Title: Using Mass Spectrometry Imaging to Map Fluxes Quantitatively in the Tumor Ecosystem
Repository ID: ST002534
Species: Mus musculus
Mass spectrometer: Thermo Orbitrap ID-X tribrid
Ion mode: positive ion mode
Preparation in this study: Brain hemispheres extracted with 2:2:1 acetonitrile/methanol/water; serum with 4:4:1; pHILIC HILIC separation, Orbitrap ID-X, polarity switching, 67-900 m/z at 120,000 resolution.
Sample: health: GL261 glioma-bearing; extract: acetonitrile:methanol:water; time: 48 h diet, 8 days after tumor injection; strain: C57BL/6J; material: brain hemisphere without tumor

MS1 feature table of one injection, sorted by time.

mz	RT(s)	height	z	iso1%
131.118	559	7.8e3	-	-
121.086	559	7.8e3	-	-
390.882	559	6.1e3	-	-
157.028	559	5.6e3	-	-
202.967	559	3.7e3	-	-
163.133	559	3.6e3	-	-
212.092	561	5.8e4	-	-
193.998	561	4.5e4	-	-
126.103	561	4.0e4	1	14
109.076	561	2.6e4	1	15
184.073	561	1.4e4	-	-
130.159	561	1.0e4	-	-
87.044	561	9.5e3	-	-
255.945	561	8.3e3	-	-
265.112	561	8.3e3	-	-
132.102	561	6.0e3	-	-
234.077	561	5.6e3	-	-
280.994	561	5.5e3	-	-
566.846	561	5.2e3	-	-
760.585	561	4.7e3	-	-
72.081	561	4.0e3	-	-
393.919	561	2.6e3	-	-
88.112	563	3.6e4	-	-
198.950	563	1.9e4	-	-
110.071	563	1.7e4	-	-
123.964	563	1.0e4	-	-
115.087	563	8.9e3	-	-
93.045	563	7.8e3	-	-
116.143	563	6.7e3	-	-
116.071	563	5.4e3	-	-
206.154	563	4.8e3	-	-
164.128	563	4.6e3	-	-
123.040	563	4.6e3	-	-
134.117	563	3.6e3	-	-
553.846	563	3.6e3	-	-
133.063	563	3.1e3	-	-
156.077	565	3.9e4	-	-
175.144	565	7.6e3	-	-
191.091	565	4.7e3	-	-
123.080	565	4.6e3	-	-
214.099	565	3.2e3	-	-
80.049	567	1.6e4	-	-
188.070	567	6.1e3	-	-
130.086	567	4.7e3	-	-
139.123	567	4.3e3	-	-
199.987	567	4.2e3	-	-
273.917	567	2.8e3	-	-
79.042	569	5.7e4	-	-
394.883	569	3.5e3	-	-
170.117	569	3.5e3	-	-
204.089	569	3.2e3	-	-
81.045	571	6.1e4	-	-
236.934	571	7.8e3	-	-
89.060	571	5.9e3	-	-
259.975	571	4.7e3	-	-
72.081	571	4.6e3	-	-
111.055	571	4.0e3	-	-
178.975	573	1.4e4	-	-
87.044	573	8.6e3	-	-
99.055	573	5.3e3	-	-
106.052	573	5.1e3	-	-
134.012	573	2.8e3	-	-
104.037	575	1.6e4	-	-
145.134	575	1.0e4	-	-
74.060	575	3.4e3	-	-
90.021	575	3.0e3	-	-
152.057	575	2.7e3	-	-
79.042	577	6.5e4	1	7
109.076	577	9.0e3	-	-
114.091	577	8.6e3	-	-
93.045	577	7.8e3	-	-
103.956	577	4.2e3	-	-
90.055	577	4.0e3	-	-
113.071	577	3.8e3	-	-
258.978	577	3.5e3	-	-
103.131	577	3.0e3	-	-
357.249	577	2.8e3	-	-
412.864	577	2.7e3	-	-
81.045	579	6.3e4	-	-
203.150	579	3.3e4	1	17
105.045	579	1.5e4	-	-
158.154	579	9.8e3	-	-
152.071	579	9.2e3	-	-
93.040	579	9.0e3	-	-
226.180	579	5.7e3	-	-
88.076	579	5.4e3	-	-
132.056	579	4.8e3	-	-
235.966	579	4.6e3	-	-
151.096	579	3.8e3	-	-
311.101	579	3.6e3	-	-
222.148	579	2.8e3	-	-
86.060	581	5.9e3	-	-
170.118	581	5.1e3	-	-
123.080	581	4.3e3	-	-
203.147	581	3.0e3	-	-
132.065	581	2.7e3	-	-
116.071	583	6.3e3	-	-
116.143	583	5.7e3	-	-
107.060	583	2.9e3	-	-
114.091	584	8.0e3	-	-
